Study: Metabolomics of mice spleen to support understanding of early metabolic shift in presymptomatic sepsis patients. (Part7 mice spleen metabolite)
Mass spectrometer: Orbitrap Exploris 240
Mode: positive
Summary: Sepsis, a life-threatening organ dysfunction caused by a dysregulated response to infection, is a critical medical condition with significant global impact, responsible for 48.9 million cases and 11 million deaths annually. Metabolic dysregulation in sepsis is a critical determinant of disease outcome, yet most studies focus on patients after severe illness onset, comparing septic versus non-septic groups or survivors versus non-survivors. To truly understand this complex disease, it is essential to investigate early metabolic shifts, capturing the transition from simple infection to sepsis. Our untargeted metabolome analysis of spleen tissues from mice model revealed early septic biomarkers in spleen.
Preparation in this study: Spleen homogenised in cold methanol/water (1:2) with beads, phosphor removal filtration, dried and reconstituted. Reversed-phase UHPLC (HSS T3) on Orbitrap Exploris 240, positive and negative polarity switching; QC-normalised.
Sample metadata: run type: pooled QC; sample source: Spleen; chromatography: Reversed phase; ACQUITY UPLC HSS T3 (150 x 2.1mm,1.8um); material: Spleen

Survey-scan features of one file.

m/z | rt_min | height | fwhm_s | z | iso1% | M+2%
195.123 | 5.67 | 8.6e6 | 3 | 1 | 9 | -
947.549 | 5.69 | 3.9e6 | 3 | 1 | 10 | -
409.208 | 5.69 | 3.5e6 | 3 | 1 | 20 | -
219.134 | 5.70 | 2.7e7 | 3 | 1 | 10 | 1
758.240 | 5.70 | 8.6e6 | 3 | 1 | 4 | -
758.040 | 5.70 | 8.3e6 | 3 | 1 | 9 | -
758.441 | 5.70 | 6.5e6 | 3 | - | - | -
324.155 | 5.70 | 3.9e6 | 3 | 1 | 14 | -
947.298 | 5.70 | 3.6e6 | 3 | 2 | 79 | -
757.840 | 5.70 | 3.6e6 | 3 | 1 | 54 | -
758.641 | 5.70 | 3.5e6 | 3 | - | - | -
241.116 | 5.70 | 2.9e6 | 3 | 1 | 9 | -
543.277 | 5.73 | 6.5e6 | 3 | 1 | 26 | 5
599.677 | 5.73 | 3.4e6 | 3 | 3 | 93 | -
203.139 | 5.74 | 2.3e7 | 3 | 1 | 10 | -
246.145 | 5.74 | 9.3e6 | 3 | 1 | 11 | -
340.198 | 5.74 | 3.4e6 | 3 | 1 | 18 | -
589.354 | 5.75 | 3.7e7 | 3 | 3 | 98 | -
799.859 | 5.75 | 7.9e6 | 3 | 1 | 4 | -
286.176 | 5.75 | 4.0e6 | 3 | - | - | -
883.527 | 5.75 | 3.6e6 | 3 | 2 | 89 | -
799.459 | 5.75 | 3.3e6 | 3 | 1 | 52 | -
442.267 | 5.75 | 3.0e6 | 3 | 2 | 49 | -
540.801 | 5.76 | 7.7e6 | 3 | 2 | 58 | -
799.659 | 5.76 | 6.6e6 | 3 | 1 | 11 | -
800.060 | 5.76 | 5.8e6 | 3 | - | - | -
800.260 | 5.76 | 3.3e6 | 3 | - | - | -
261.144 | 5.77 | 1.0e7 | 3 | 1 | 12 | -
279.134 | 5.77 | 8.0e6 | 9 | 1 | 16 | 2
281.150 | 5.77 | 3.0e6 | 3 | 1 | 15 | -
260.160 | 5.80 | 1.4e7 | 3 | 1 | 12 | -
220.118 | 5.80 | 8.2e6 | 3 | 1 | 9 | -
243.134 | 5.80 | 4.4e6 | 3 | 1 | 11 | -
242.150 | 5.80 | 3.6e6 | 3 | 1 | 11 | -
237.123 | 5.81 | 4.1e7 | 3 | 1 | 13 | 1
120.081 | 5.81 | 3.8e6 | 5 | 1 | 9 | -
196.097 | 5.82 | 2.0e7 | 3 | 1 | 11 | -
517.275 | 5.82 | 8.8e6 | 3 | 2 | 57 | -
618.365 | 5.82 | 7.7e6 | 3 | 3 | 98 | -
249.127 | 5.82 | 6.4e6 | 3 | 1 | 10 | -
179.070 | 5.82 | 5.9e6 | 3 | - | - | -
265.122 | 5.83 | 3.4e6 | 3 | - | - | -
189.123 | 5.84 | 6.0e6 | 3 | - | - | -
613.033 | 5.84 | 5.4e6 | 3 | 3 | 103 | -
782.453 | 5.84 | 3.2e6 | 3 | - | - | -
223.108 | 5.85 | 1.7e7 | 3 | 1 | 11 | 1
286.176 | 5.85 | 1.4e7 | 5 | 1 | 15 | 2
203.139 | 5.86 | 1.2e8 | 3 | 1 | 10 | 1
405.271 | 5.86 | 1.7e7 | 3 | 1 | 21 | -
132.102 | 5.86 | 1.5e7 | 3 | 1 | 6 | -
225.121 | 5.86 | 8.0e6 | 3 | 1 | 9 | -
157.133 | 5.86 | 5.1e6 | 3 | 1 | 8 | -
427.253 | 5.86 | 4.6e6 | 3 | 1 | 19 | 2
233.149 | 5.90 | 2.3e7 | 3 | 1 | 11 | -
359.229 | 5.90 | 5.6e6 | 3 | 1 | 18 | -
316.212 | 5.91 | 6.8e6 | 3 | 1 | 17 | -
792.249 | 5.92 | 3.1e6 | 4 | - | - | -
308.197 | 5.93 | 2.4e7 | 3 | 1 | 17 | 2
373.281 | 5.93 | 3.2e6 | 3 | 1 | 21 | -
278.117 | 5.95 | 1.1e7 | 3 | 1 | 10 | 4
300.099 | 5.95 | 3.5e6 | 3 | 1 | 10 | -
231.170 | 5.96 | 3.1e7 | 3 | 1 | 12 | 1
288.192 | 5.96 | 6.0e6 | 3 | 1 | 14 | -
419.227 | 5.97 | 7.2e6 | 3 | 2 | 44 | -
336.203 | 5.98 | 1.6e7 | 3 | 1 | 17 | -
243.134 | 5.98 | 1.5e7 | 3 | 1 | 12 | -
261.144 | 5.98 | 1.1e7 | 3 | 1 | 12 | -
503.793 | 5.98 | 3.5e6 | 3 | 2 | 32 | -
401.287 | 5.98 | 3.3e6 | 3 | 1 | 22 | -
503.543 | 5.98 | 3.2e6 | 3 | 2 | 76 | -
671.054 | 5.99 | 2.3e7 | 3 | 3 | 110 | -
643.360 | 5.99 | 1.2e7 | 3 | 2 | 66 | -
429.242 | 5.99 | 6.6e6 | 3 | 3 | 69 | -
203.139 | 6.01 | 3.0e7 | 3 | 1 | 10 | -
233.149 | 6.01 | 1.2e7 | 3 | 1 | 11 | -
239.149 | 6.01 | 9.9e6 | 3 | 1 | 10 | -
86.096 | 6.01 | 9.4e6 | 3 | 1 | 5 | -
267.134 | 6.02 | 5.6e6 | 3 | 1 | 12 | -
247.129 | 6.03 | 1.9e7 | 3 | 1 | 10 | -
354.706 | 6.03 | 5.4e6 | 3 | 2 | 37 | -
439.224 | 6.03 | 4.8e6 | 3 | 2 | 45 | -
694.734 | 6.03 | 3.3e6 | 3 | 3 | 124 | -
274.176 | 6.05 | 8.8e6 | 3 | 1 | 12 | -
430.302 | 6.05 | 7.8e6 | 3 | 1 | 22 | 3
650.368 | 6.05 | 5.5e6 | 3 | 2 | 73 | -
433.914 | 6.05 | 4.1e6 | 3 | 3 | 75 | -
235.111 | 6.06 | 2.7e7 | 3 | 1 | 9 | 4
295.165 | 6.06 | 4.3e6 | 3 | 1 | 14 | -
341.206 | 6.06 | 3.4e6 | 3 | 2 | 40 | -
253.118 | 6.07 | 2.1e7 | 3 | 1 | 12 | -
469.277 | 6.08 | 1.4e7 | 3 | 1 | 23 | 4
280.129 | 6.09 | 9.9e6 | 3 | 1 | 14 | -
574.831 | 6.09 | 5.8e6 | 3 | 2 | 62 | -
372.190 | 6.10 | 4.9e6 | 3 | 2 | 36 | -
332.218 | 6.12 | 1.7e7 | 3 | 1 | 15 | -
586.338 | 6.12 | 1.4e7 | 3 | 2 | 65 | -
274.213 | 6.12 | 1.2e7 | 3 | 1 | 12 | -
294.145 | 6.12 | 5.2e6 | 3 | 1 | 14 | -
391.228 | 6.12 | 3.5e6 | 3 | 3 | 63 | -
630.862 | 6.12 | 3.1e6 | 3 | 2 | 69 | -
146.118 | 6.14 | 2.9e7 | 3 | 1 | 7 | -
86.096 | 6.14 | 1.6e7 | 3 | 1 | 5 | -
263.142 | 6.14 | 1.4e7 | 3 | 1 | 12 | -
678.346 | 6.14 | 8.4e6 | 3 | 1 | 35 | 9
203.139 | 6.14 | 5.1e6 | 3 | 1 | 11 | -
557.293 | 6.15 | 7.2e6 | 3 | 1 | 28 | -
188.071 | 6.16 | 2.5e7 | 3 | 1 | 13 | -
262.119 | 6.16 | 2.1e7 | 3 | 1 | 14 | -
205.097 | 6.16 | 1.7e7 | 3 | 1 | 11 | -
352.187 | 6.16 | 8.7e6 | 3 | 1 | 17 | -
245.092 | 6.16 | 6.4e6 | 3 | 1 | 14 | -
581.838 | 6.16 | 3.7e6 | 3 | 2 | 63 | -
510.261 | 6.16 | 3.4e6 | 3 | 2 | 57 | -
231.170 | 6.17 | 3.0e7 | 3 | 1 | 12 | 1
302.219 | 6.17 | 2.5e7 | 3 | 1 | 14 | -
229.155 | 6.17 | 1.9e7 | 12 | 1 | 13 | 1
316.212 | 6.17 | 1.2e7 | 3 | 1 | 17 | -
754.754 | 6.17 | 4.6e6 | 3 | 3 | 105 | -
247.165 | 6.18 | 6.8e6 | 3 | 1 | 12 | -
575.768 | 6.18 | 5.4e6 | 3 | 2 | 60 | -
429.234 | 6.19 | 6.3e6 | 3 | 1 | 22 | -
267.134 | 6.20 | 4.2e7 | 3 | 1 | 14 | -
237.123 | 6.20 | 3.3e7 | 3 | 1 | 13 | -
540.249 | 6.20 | 6.2e6 | 3 | 2 | 65 | -
294.145 | 6.20 | 5.3e6 | 3 | 1 | 13 | -
166.086 | 6.20 | 5.2e6 | 3 | 1 | 10 | -
289.116 | 6.20 | 3.4e6 | 3 | 1 | 16 | -
146.118 | 6.21 | 9.9e7 | 3 | 1 | 8 | -
569.312 | 6.21 | 3.2e7 | 3 | 2 | 64 | -
517.809 | 6.21 | 7.3e6 | 3 | 2 | 55 | -
693.831 | 6.21 | 6.6e6 | 3 | 2 | 80 | -
155.154 | 6.21 | 5.8e6 | 4 | 1 | 10 | -
462.890 | 6.21 | 4.9e6 | 3 | 3 | 86 | -
283.175 | 6.21 | 4.8e6 | 3 | - | - | -
300.201 | 6.21 | 4.1e6 | 3 | - | - | -
274.176 | 6.21 | 3.1e6 | 3 | 1 | 13 | -
658.313 | 6.22 | 7.3e6 | 3 | 2 | 71 | -
233.150 | 6.22 | 3.1e6 | 3 | - | - | -
265.122 | 6.22 | 3.1e6 | 3 | - | - | -
496.733 | 6.24 | 1.4e7 | 3 | 2 | 54 | -
439.211 | 6.24 | 4.6e6 | 3 | 3 | 73 | -
737.760 | 6.25 | 8.7e6 | 3 | 3 | 103 | -
396.706 | 6.25 | 4.7e6 | 3 | 2 | 47 | -
614.797 | 6.26 | 1.3e7 | 3 | 2 | 65 | -
410.200 | 6.26 | 9.3e6 | 3 | 3 | 68 | -
700.070 | 6.26 | 4.5e6 | 3 | 3 | 102 | -
295.129 | 6.26 | 3.5e6 | 3 | - | - | -
277.118 | 6.26 | 3.4e6 | 3 | - | - | -
217.155 | 6.27 | 9.7e6 | 3 | 1 | 11 | -
540.314 | 6.27 | 7.0e6 | 3 | 1 | 27 | -
604.831 | 6.27 | 3.0e6 | 3 | 2 | 62 | -
632.309 | 6.29 | 2.9e7 | 3 | 2 | 69 | -
281.113 | 6.29 | 8.5e6 | 3 | 1 | 15 | -
263.139 | 6.29 | 3.7e6 | 2 | 1 | 16 | -
500.585 | 6.30 | 3.0e7 | 3 | 3 | 80 | -
750.373 | 6.30 | 2.0e7 | 3 | 2 | 92 | -
293.150 | 6.30 | 9.0e6 | 3 | 1 | 16 | -
275.160 | 6.30 | 3.2e6 | 3 | 1 | 12 | -
72.081 | 6.31 | 3.6e6 | 2 | - | - | -
231.170 | 6.32 | 1.5e8 | 3 | 1 | 12 | 1
461.333 | 6.32 | 2.0e7 | 3 | 1 | 26 | -
368.229 | 6.32 | 1.4e7 | 3 | 1 | 17 | -
308.161 | 6.32 | 9.4e6 | 3 | 1 | 17 | -
302.207 | 6.32 | 8.0e6 | 3 | 1 | 15 | -
253.152 | 6.32 | 6.2e6 | 3 | 1 | 10 | -
483.315 | 6.32 | 6.0e6 | 3 | 1 | 23 | -
743.910 | 6.32 | 3.8e6 | 3 | 2 | 82 | -
700.839 | 6.32 | 3.2e6 | 3 | 2 | 58 | -
300.192 | 6.33 | 5.4e7 | 4 | 1 | 14 | 2
659.614 | 6.33 | 1.7e7 | 3 | 2 | 42 | -
659.363 | 6.33 | 1.2e7 | 3 | 2 | 117 | -
217.155 | 6.33 | 9.6e6 | 3 | - | - | -
878.815 | 6.33 | 6.7e6 | 3 | 3 | 149 | -
322.174 | 6.33 | 5.5e6 | 5 | 1 | 16 | -
380.218 | 6.33 | 3.5e6 | 3 | - | - | -
237.123 | 6.35 | 1.5e7 | 3 | 1 | 13 | -
681.372 | 6.35 | 3.8e6 | 3 | 2 | 48 | -
557.946 | 6.35 | 3.4e6 | 3 | 3 | 72 | -
114.091 | 6.36 | 6.9e6 | 2 | 1 | 7 | -
344.228 | 6.37 | 4.7e6 | 3 | 1 | 14 | -
663.118 | 6.37 | 3.3e6 | 3 | 2 | 55 | -
265.155 | 6.38 | 1.1e7 | 3 | 1 | 15 | -
505.256 | 6.39 | 1.1e7 | 3 | 3 | 86 | -
576.320 | 6.39 | 5.9e6 | 3 | 2 | 58 | -
650.315 | 6.39 | 3.7e6 | 3 | 2 | 66 | -
329.150 | 6.39 | 3.3e6 | 3 | 1 | 21 | -
757.381 | 6.39 | 3.1e6 | 3 | 2 | 91 | -
295.129 | 6.40 | 3.8e6 | 3 | 1 | 17 | -
180.102 | 6.41 | 1.1e8 | 3 | 1 | 11 | -
120.081 | 6.41 | 3.5e7 | 3 | 1 | 9 | -
720.889 | 6.41 | 9.0e6 | 3 | 2 | 57 | -
276.134 | 6.41 | 8.4e6 | 3 | 1 | 14 | -
524.264 | 6.41 | 7.4e6 | 3 | 3 | 76 | -
711.873 | 6.41 | 6.5e6 | 3 | 2 | 81 | -
720.638 | 6.41 | 6.0e6 | 3 | 2 | 130 | -
785.892 | 6.41 | 4.4e6 | 3 | 2 | 88 | -
163.075 | 6.41 | 3.2e6 | 3 | - | - | -
547.257 | 6.41 | 3.1e6 | 3 | 2 | 55 | -
263.142 | 6.42 | 6.9e6 | 3 | - | - | -
617.885 | 6.43 | 5.0e6 | 3 | 2 | 64 | -
503.741 | 6.45 | 7.4e6 | 3 | 2 | 59 | -
519.627 | 6.45 | 3.4e6 | 3 | 3 | 96 | -
794.905 | 6.45 | 3.1e6 | 3 | 1 | 43 | -
512.300 | 6.46 | 1.2e8 | 3 | 3 | 86 | -
767.946 | 6.46 | 8.5e7 | 3 | 2 | 86 | -
295.165 | 6.46 | 1.3e7 | 3 | 1 | 16 | -
281.149 | 6.46 | 6.7e6 | 3 | - | - | -
85.328 | 6.46 | 3.8e6 | 3 | - | - | -
778.937 | 6.46 | 3.6e6 | 3 | 2 | 98 | -
302.150 | 6.46 | 3.3e6 | 3 | - | - | -
85.384 | 6.46 | 3.3e6 | 3 | - | - | -
795.109 | 6.47 | 8.9e6 | 3 | 3 | 111 | -
472.277 | 6.47 | 4.2e6 | 3 | 1 | 26 | -
639.317 | 6.48 | 1.2e7 | 3 | 2 | 71 | -
245.186 | 6.48 | 7.8e6 | 3 | 1 | 13 | -
276.134 | 6.49 | 6.5e7 | 3 | 1 | 15 | 2
551.261 | 6.49 | 2.4e7 | 3 | 1 | 33 | 8
259.108 | 6.49 | 1.6e7 | 3 | 1 | 14 | 1
298.116 | 6.49 | 1.5e7 | 3 | 1 | 15 | 2
388.254 | 6.49 | 6.6e6 | 3 | 1 | 18 | -
334.180 | 6.49 | 4.6e6 | 3 | 1 | 15 | -
265.155 | 6.53 | 4.6e7 | 3 | 1 | 15 | 1
287.137 | 6.53 | 4.0e6 | 3 | - | - | -
689.358 | 6.54 | 1.3e7 | 3 | - | - | -
660.602 | 6.54 | 1.0e7 | 3 | 1 | 6 | -
689.108 | 6.54 | 8.4e6 | 3 | 2 | 119 | -
660.351 | 6.54 | 7.3e6 | 3 | 2 | 105 | -
689.860 | 6.54 | 4.9e6 | 3 | - | - | -
880.132 | 6.54 | 4.5e6 | 3 | 3 | 133 | -
661.103 | 6.54 | 4.0e6 | 3 | - | - | -
297.127 | 6.54 | 4.0e6 | 3 | 1 | 16 | -
918.474 | 6.54 | 3.4e6 | 3 | 3 | 164 | -
263.142 | 6.55 | 1.6e7 | 3 | 1 | 12 | 4
516.972 | 6.57 | 2.0e7 | 3 | 3 | 88 | -
774.955 | 6.57 | 1.5e7 | 3 | 2 | 85 | -
251.139 | 6.58 | 3.4e7 | 3 | 1 | 14 | -
231.170 | 6.58 | 2.4e7 | 3 | 1 | 12 | -
304.166 | 6.58 | 9.4e6 | 3 | 1 | 15 | -
432.280 | 6.58 | 4.1e6 | 3 | 1 | 20 | -
273.121 | 6.58 | 3.9e6 | 3 | - | - | -
243.170 | 6.59 | 1.5e7 | 3 | 1 | 14 | -
329.150 | 6.59 | 8.4e6 | 3 | 1 | 19 | -
260.161 | 6.59 | 4.1e6 | 3 | - | - | -
245.186 | 6.60 | 3.5e7 | 3 | 1 | 13 | -
647.825 | 6.60 | 8.2e6 | 3 | 2 | 64 | -
703.899 | 6.60 | 7.7e6 | 3 | 2 | 76 | -
553.838 | 6.60 | 7.5e6 | 3 | 2 | 69 | -
368.216 | 6.60 | 5.6e6 | 3 | 1 | 17 | -
469.602 | 6.60 | 3.9e6 | 3 | 3 | 72 | -
373.281 | 6.61 | 1.1e7 | 3 | 1 | 18 | -
346.234 | 6.61 | 9.8e6 | 3 | 1 | 19 | -
274.176 | 6.61 | 7.7e6 | 3 | 1 | 13 | -
401.287 | 6.62 | 2.4e7 | 3 | 1 | 19 | -
619.814 | 6.62 | 1.7e7 | 4 | 2 | 72 | -
413.545 | 6.62 | 4.6e6 | 5 | 3 | 73 | -
233.150 | 6.63 | 1.5e7 | 3 | 1 | 11 | -
255.132 | 6.63 | 4.4e6 | 3 | - | - | -
670.338 | 6.65 | 7.7e6 | 4 | 2 | 79 | -
328.223 | 6.65 | 4.4e6 | 3 | 1 | 16 | -
442.556 | 6.65 | 3.6e6 | 4 | 3 | 86 | -
674.321 | 6.65 | 3.6e6 | 3 | 2 | 77 | -
663.330 | 6.66 | 5.0e7 | 4 | 2 | 78 | -
330.239 | 6.66 | 1.6e7 | 3 | 1 | 19 | -
294.145 | 6.66 | 1.0e7 | 3 | 1 | 15 | -
316.127 | 6.66 | 6.7e6 | 3 | 1 | 13 | -
203.139 | 6.66 | 6.2e6 | 3 | - | - | -
352.221 | 6.66 | 4.8e6 | 3 | - | - | -
604.984 | 6.66 | 4.1e6 | 3 | 3 | 105 | -
476.307 | 6.66 | 3.5e6 | 3 | 1 | 25 | -
213.160 | 6.66 | 3.0e6 | 3 | - | - | -
238.099 | 6.68 | 2.8e7 | 3 | 1 | 14 | 33
308.160 | 6.68 | 3.1e6 | 3 | - | - | -
245.186 | 6.69 | 1.1e7 | 3 | 1 | 15 | -
718.115 | 6.69 | 5.9e6 | 3 | 2 | 50 | -
689.358 | 6.69 | 5.0e6 | 3 | 2 | 45 | -
814.180 | 6.69 | 4.7e6 | 3 | - | - | -
813.930 | 6.69 | 4.6e6 | 3 | 2 | 65 | -
430.243 | 6.69 | 4.5e6 | 3 | 1 | 25 | -
689.609 | 6.69 | 4.5e6 | 3 | - | - | -
717.864 | 6.69 | 4.1e6 | 3 | 2 | 115 | -
689.107 | 6.69 | 3.1e6 | 3 | 1 | 33 | -
217.155 | 6.70 | 3.1e7 | 3 | 1 | 12 | -
219.113 | 6.70 | 2.4e7 | 3 | 1 | 13 | 10
202.086 | 6.70 | 2.0e7 | 3 | 1 | 13 | -
263.139 | 6.70 | 5.7e6 | 3 | 1 | 14 | -
146.117 | 6.70 | 5.3e6 | 3 | 1 | 8 | -
239.136 | 6.70 | 4.5e6 | 3 | 1 | 11 | -
297.127 | 6.71 | 8.2e6 | 3 | 1 | 14 | -
257.150 | 6.72 | 3.4e6 | 3 | 1 | 12 | -
247.165 | 6.73 | 1.6e7 | 3 | 1 | 12 | -
269.147 | 6.73 | 4.4e6 | 3 | 1 | 12 | -
378.202 | 6.73 | 3.4e6 | 3 | 1 | 18 | -
261.144 | 6.75 | 4.4e6 | 3 | 1 | 12 | -
547.267 | 6.75 | 3.8e6 | 3 | 2 | 58 | -
251.139 | 6.76 | 3.1e6 | 3 | 1 | 15 | -
281.150 | 6.78 | 2.3e7 | 3 | 1 | 16 | 2
279.170 | 6.78 | 9.7e6 | 3 | 1 | 15 | 2
303.132 | 6.78 | 7.1e6 | 3 | 1 | 15 | -
277.156 | 6.81 | 8.2e6 | 3 | 1 | 12 | -
318.181 | 6.82 | 4.2e6 | 3 | 1 | 17 | -
330.239 | 6.82 | 3.4e6 | 3 | 1 | 15 | -
249.127 | 6.83 | 3.0e6 | 3 | 1 | 10 | -
279.170 | 6.84 | 6.4e7 | 3 | 1 | 16 | 2
604.009 | 6.84 | 1.2e7 | 3 | 3 | 95 | -
756.148 | 6.84 | 1.2e7 | 3 | 2 | 48 | -
465.213 | 6.84 | 8.2e6 | 3 | 1 | 26 | 4
755.898 | 6.84 | 7.4e6 | 3 | 2 | 138 | -
301.152 | 6.84 | 5.7e6 | 3 | 1 | 15 | -
557.334 | 6.84 | 4.8e6 | 2 | 1 | 34 | -
170.118 | 6.84 | 3.8e6 | 3 | 1 | 9 | -
580.277 | 6.87 | 9.7e6 | 3 | 1 | 34 | 7
602.259 | 6.87 | 3.6e6 | 3 | 1 | 35 | -
470.240 | 6.88 | 4.9e6 | 3 | 2 | 64 | -
159.065 | 6.91 | 5.0e6 | 3 | 1 | 9 | -
236.113 | 6.91 | 4.0e6 | 3 | 1 | 9 | -
309.181 | 6.91 | 3.8e6 | 3 | 1 | 17 | -
313.155 | 6.92 | 4.9e6 | 3 | 1 | 18 | -
217.107 | 6.92 | 4.5e6 | 3 | - | - | -
245.186 | 6.93 | 1.3e8 | 3 | 1 | 13 | 1
267.168 | 6.93 | 1.5e7 | 3 | 1 | 13 | -
489.365 | 6.93 | 1.5e7 | 3 | 1 | 27 | -
146.118 | 6.93 | 8.5e6 | 3 | 1 | 6 | -
318.181 | 6.93 | 3.6e6 | 3 | 1 | 20 | -
511.347 | 6.93 | 3.0e6 | 3 | - | - | -
759.652 | 6.95 | 2.0e7 | 3 | 2 | 51 | -
759.401 | 6.95 | 1.3e7 | 3 | 2 | 132 | -
343.165 | 6.95 | 4.2e6 | 3 | 1 | 23 | -
607.923 | 6.95 | 3.6e6 | 3 | - | - | -
750.862 | 6.95 | 3.0e6 | 3 | 2 | 80 | -
794.378 | 6.96 | 6.0e6 | 4 | 2 | 84 | -
784.905 | 6.96 | 5.0e6 | 3 | 2 | 55 | -
784.654 | 6.96 | 3.1e6 | 3 | 2 | 141 | -
279.170 | 6.98 | 1.5e7 | 3 | 1 | 15 | -
415.292 | 6.98 | 4.4e6 | 3 | 1 | 19 | -
344.254 | 7.00 | 3.5e7 | 3 | 1 | 18 | 2
366.236 | 7.00 | 1.1e7 | 3 | 1 | 18 | -
213.160 | 7.00 | 4.9e6 | 3 | 1 | 11 | -
687.502 | 7.00 | 3.8e6 | 2 | - | - | -
583.649 | 7.01 | 3.6e6 | 3 | 3 | 96 | -
693.348 | 7.02 | 8.8e6 | 3 | 2 | 80 | -
736.864 | 7.03 | 2.3e7 | 3 | 2 | 91 | -
823.936 | 7.03 | 5.5e6 | 3 | 2 | 58 | -
491.579 | 7.03 | 3.6e6 | 3 | 3 | 85 | -
823.686 | 7.03 | 3.3e6 | 3 | 2 | 159 | -
529.330 | 7.04 | 4.4e6 | 3 | 2 | 54 | -
277.158 | 7.04 | 4.1e6 | 3 | 1 | 14 | -
788.409 | 7.07 | 8.2e6 | 3 | 2 | 52 | -
788.659 | 7.07 | 7.2e6 | 3 | - | - | -
788.158 | 7.07 | 4.5e6 | 3 | 1 | 48 | -
588.321 | 7.07 | 3.5e6 | 3 | 3 | 94 | -
259.202 | 7.10 | 1.4e7 | 4 | 1 | 14 | -
352.160 | 7.15 | 2.7e7 | 3 | 1 | 16 | 2
275.113 | 7.15 | 1.4e7 | 3 | 1 | 13 | -
357.116 | 7.15 | 5.6e6 | 3 | 1 | 14 | -
768.393 | 7.15 | 3.3e6 | 3 | - | - | -
514.360 | 7.17 | 8.6e6 | 3 | 1 | 30 | 6
209.201 | 7.18 | 6.5e6 | 3 | 1 | 14 | -
218.211 | 7.22 | 4.6e6 | 3 | 1 | 14 | -
293.186 | 7.23 | 2.3e7 | 3 | 1 | 17 | 2
315.168 | 7.23 | 6.7e6 | 3 | 1 | 17 | -
183.078 | 7.25 | 3.7e6 | 3 | - | - | -
613.429 | 7.26 | 6.4e6 | 3 | 1 | 33 | -
161.096 | 7.27 | 3.6e6 | 3 | 1 | 13 | -
163.133 | 7.33 | 1.5e7 | 3 | 1 | 9 | -
107.070 | 7.33 | 6.6e6 | 3 | - | - | -
89.060 | 7.33 | 4.7e6 | 3 | - | - | -
358.270 | 7.34 | 8.4e6 | 3 | 1 | 20 | -
380.252 | 7.34 | 3.8e6 | 3 | - | - | -
171.149 | 7.38 | 2.8e7 | 3 | 1 | 9 | -
322.210 | 7.38 | 4.3e6 | 3 | - | - | -
300.228 | 7.38 | 3.5e6 | 3 | - | - | -
200.165 | 7.39 | 5.8e6 | 3 | 1 | 11 | -
627.445 | 7.40 | 8.9e6 | 3 | 1 | 32 | -
457.339 | 7.43 | 3.7e6 | 3 | 1 | 28 | -
796.451 | 7.43 | 3.5e6 | 3 | - | - | -
796.412 | 7.44 | 3.9e6 | 3 | 1 | 21 | -
767.064 | 7.44 | 3.7e6 | 3 | - | - | -
796.566 | 7.44 | 3.5e6 | 3 | - | - | -
796.527 | 7.44 | 3.3e6 | 3 | - | - | -
828.268 | 7.44 | 3.2e6 | 3 | - | - | -
766.916 | 7.44 | 3.1e6 | 3 | - | - | -
796.489 | 7.44 | 3.0e6 | 3 | - | - | -
814.691 | 7.46 | 3.5e6 | 3 | - | - | -
651.954 | 7.46 | 3.2e6 | 3 | - | - | -
707.138 | 7.47 | 6.8e6 | 3 | 2 | 57 | -
706.888 | 7.47 | 4.2e6 | 3 | 2 | 132 | -
565.912 | 7.47 | 3.8e6 | 3 | - | - | -
566.112 | 7.47 | 3.0e6 | 3 | - | - | -
771.036 | 7.49 | 5.6e6 | 3 | - | - | -
642.698 | 7.49 | 4.0e6 | 3 | - | - | -
642.531 | 7.49 | 3.7e6 | 3 | 3 | 96 | -
703.634 | 7.50 | 3.3e7 | 3 | 2 | 50 | -
703.384 | 7.50 | 2.2e7 | 3 | 2 | 131 | -
563.109 | 7.50 | 4.8e6 | 3 | - | - | -
770.836 | 7.50 | 4.8e6 | 3 | - | - | -
771.237 | 7.50 | 4.5e6 | 3 | - | - | -
937.508 | 7.52 | 4.7e6 | 3 | 3 | 159 | -
563.309 | 7.52 | 3.4e6 | 3 | - | - | -
187.126 | 7.55 | 1.1e7 | 3 | 1 | 9 | -
214.090 | 7.57 | 8.8e6 | 3 | 1 | 10 | -
